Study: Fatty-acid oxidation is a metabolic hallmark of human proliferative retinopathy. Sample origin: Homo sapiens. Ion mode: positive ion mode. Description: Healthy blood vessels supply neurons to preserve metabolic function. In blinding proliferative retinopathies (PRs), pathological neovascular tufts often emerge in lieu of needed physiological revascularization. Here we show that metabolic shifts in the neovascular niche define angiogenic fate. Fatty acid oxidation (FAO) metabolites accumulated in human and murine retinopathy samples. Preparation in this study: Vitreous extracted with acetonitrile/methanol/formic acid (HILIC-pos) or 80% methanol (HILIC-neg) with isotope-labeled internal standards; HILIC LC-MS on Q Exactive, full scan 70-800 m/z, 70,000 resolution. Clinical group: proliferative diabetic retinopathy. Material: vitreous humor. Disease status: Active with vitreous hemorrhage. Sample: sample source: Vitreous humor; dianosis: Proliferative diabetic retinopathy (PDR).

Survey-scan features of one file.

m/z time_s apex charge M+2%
352.233 120 2.1e5 - -
192.138 120 1.8e6 - -
282.279 120 1.1e6 1 -
279.019 120 6.6e5 - -
327.264 120 6.0e5 - -
292.175 120 2.9e5 - -
390.313 120 2.8e5 - -
273.089 120 2.3e5 - -
364.233 120 1.9e5 - -
502.174 120 1.8e5 - -
216.159 120 1.7e5 - -
271.108 120 1.7e5 - -
655.240 120 1.3e5 - -
617.216 121 1.4e6 1 27
347.316 121 8.3e5 - -
256.118 121 6.1e5 - -
364.342 121 5.4e5 - -
279.076 121 4.8e5 - -
473.156 121 4.7e5 - -
524.239 121 3.4e5 - -
337.310 121 2.2e5 - -
355.321 121 2.1e5 - -
326.122 121 1.6e5 - -
223.096 121 1.6e5 - -
306.191 121 1.3e5 - -
341.157 121 1.2e5 - -
625.266 121 1.7e6 1 10
350.326 121 1.6e6 1 -
395.363 121 1.0e6 1 -
97.101 121 7.7e5 - -
582.247 121 7.3e5 - -
595.255 121 7.2e5 1 -
80.049 121 6.6e5 - -
581.239 121 5.8e5 - -
224.092 121 5.4e5 - -
376.319 121 5.3e5 - -
101.096 121 3.6e5 - -
229.120 121 3.4e5 - -
208.191 121 2.5e5 - -
82.065 121 2.5e5 - -
182.962 121 1.7e5 - -
495.195 121 1.6e5 - -
287.110 121 1.4e5 - -
393.207 122 9.8e5 - -
223.988 122 7.3e5 - -
151.096 122 6.1e5 - -
118.086 122 6.1e5 - -
348.202 122 5.7e5 - -
448.233 122 5.4e5 - -
347.124 122 4.6e5 - -
492.213 122 4.1e5 - -
331.175 122 3.3e5 - -
629.261 122 3.3e5 - -
627.245 122 3.2e5 1 -
448.187 122 2.9e5 - -
361.176 122 2.9e5 - -
287.139 122 2.8e5 - -
657.256 122 2.4e5 - -
508.436 122 1.8e5 - -
397.306 122 1.7e5 - -
170.118 122 1.0e6 - -
225.196 122 9.4e5 - -
371.124 122 9.1e5 - -
631.276 122 8.1e5 1 -
149.060 122 7.7e5 - -
437.098 122 7.4e5 - -
255.123 122 5.6e5 - -
414.321 122 4.8e5 - -
331.284 122 3.2e5 - -
548.179 122 3.1e5 - -
188.128 122 3.0e5 - -
297.133 122 2.3e5 - -
643.240 122 1.9e5 - -
498.187 122 1.5e5 - -
227.128 123 1.5e6 - -
326.305 123 9.5e5 - -
228.232 123 9.0e5 1 -
304.175 123 8.8e5 - -
308.295 123 4.3e5 - -
271.154 123 3.8e5 - -
306.155 123 3.3e5 - -
291.253 123 3.1e5 - -
227.091 123 2.1e5 - -
524.203 123 2.0e5 - -
153.091 123 1.6e6 - -
141.091 123 1.6e6 - -
599.250 123 1.6e6 1 -
255.113 123 1.4e6 - -
181.122 123 7.5e5 - -
611.250 123 7.5e5 1 -
209.117 123 6.6e5 - -
225.148 123 6.5e5 - -
432.192 123 6.3e5 - -
464.218 123 5.8e5 - -
283.154 123 5.7e5 - -
269.138 123 5.7e5 - -
166.086 123 5.7e5 - -
422.384 123 5.6e5 - -
480.213 123 5.6e5 - -
197.117 123 5.6e5 - -
253.143 123 5.5e5 - -
287.149 123 5.3e5 - -
225.112 123 5.3e5 - -
251.128 123 5.1e5 - -
154.086 123 5.1e5 - -
213.112 123 4.9e5 - -
237.148 123 4.8e5 - -
207.138 123 4.8e5 - -
285.123 123 3.7e5 - -
153.055 123 3.7e5 - -
613.266 123 3.5e5 - -
205.122 123 3.0e5 - -
83.049 123 2.5e5 - -
647.271 123 2.4e5 - -
237.112 123 2.3e5 - -
313.165 123 2.3e5 - -
285.133 123 2.2e5 - -
339.180 123 2.1e5 - -
325.165 123 2.1e5 - -
217.159 123 1.9e5 - -
263.164 123 1.8e5 - -
298.274 124 1.8e6 - -
372.347 124 1.7e6 - -
111.080 124 1.7e6 - -
139.075 124 1.6e6 - -
329.150 124 1.6e6 1 -
419.184 124 1.6e6 - -
280.264 124 1.5e6 - -
375.155 124 1.4e6 - -
183.078 124 1.4e6 - -
437.374 124 1.3e6 - -
163.133 124 1.3e6 - -
420.192 124 1.3e6 1 -
109.065 124 1.3e6 - -
272.222 124 1.2e6 - -
179.107 124 1.2e6 - -
167.107 124 1.2e6 - -
496.421 124 1.2e6 1 -
452.394 124 1.2e6 - -
229.180 124 1.1e6 - -
139.112 124 1.1e6 - -
133.101 124 1.1e6 - -
101.060 124 1.1e6 - -
165.091 124 1.0e6 - -
81.070 124 1.0e6 - -
123.117 124 9.9e5 - -
125.096 124 9.5e5 - -
268.227 124 9.4e5 - -
184.170 124 9.4e5 - -
464.182 124 9.3e5 - -
151.112 124 9.2e5 - -
471.379 124 9.2e5 - -
179.143 124 8.8e5 - -
172.169 124 8.7e5 - -
135.117 124 8.7e5 - -
673.287 124 8.6e5 - -
317.113 124 8.6e5 - -
267.159 124 8.5e5 - -
125.060 124 8.5e5 - -
466.410 124 8.3e5 - -
482.229 124 8.2e5 - -
147.117 124 8.1e5 - -
183.138 124 8.0e5 - -
313.155 124 7.9e5 - -
408.368 124 7.5e5 - -
415.316 124 7.5e5 - -
163.148 124 7.4e5 - -
496.208 124 7.4e5 - -
239.200 124 7.4e5 - -
129.091 124 7.3e5 - -
466.198 124 7.3e5 - -
223.133 124 7.1e5 - -
585.262 124 6.9e5 - -
331.129 124 6.9e5 - -
418.176 124 6.8e5 - -
458.347 124 6.6e5 - -
169.122 124 6.5e5 - -
482.192 124 6.5e5 - -
178.086 124 6.4e5 - -
391.342 124 6.2e5 - -
350.305 124 6.2e5 - -
251.164 124 6.1e5 - -
182.081 124 6.1e5 - -
447.310 124 6.1e5 - -
389.171 124 6.0e5 - -
151.075 124 5.9e5 - -
528.234 124 5.9e5 - -
328.321 124 5.8e5 - -
83.085 124 5.7e5 - -
510.436 124 5.7e5 - -
149.096 124 5.6e5 - -
465.190 124 5.5e5 - -
229.193 124 5.5e5 - -
450.202 124 5.5e5 - -
370.332 124 5.4e5 - -
510.224 124 5.3e5 - -
266.212 124 5.3e5 - -
165.127 124 5.3e5 - -
221.190 124 5.2e5 - -
185.117 124 5.2e5 - -
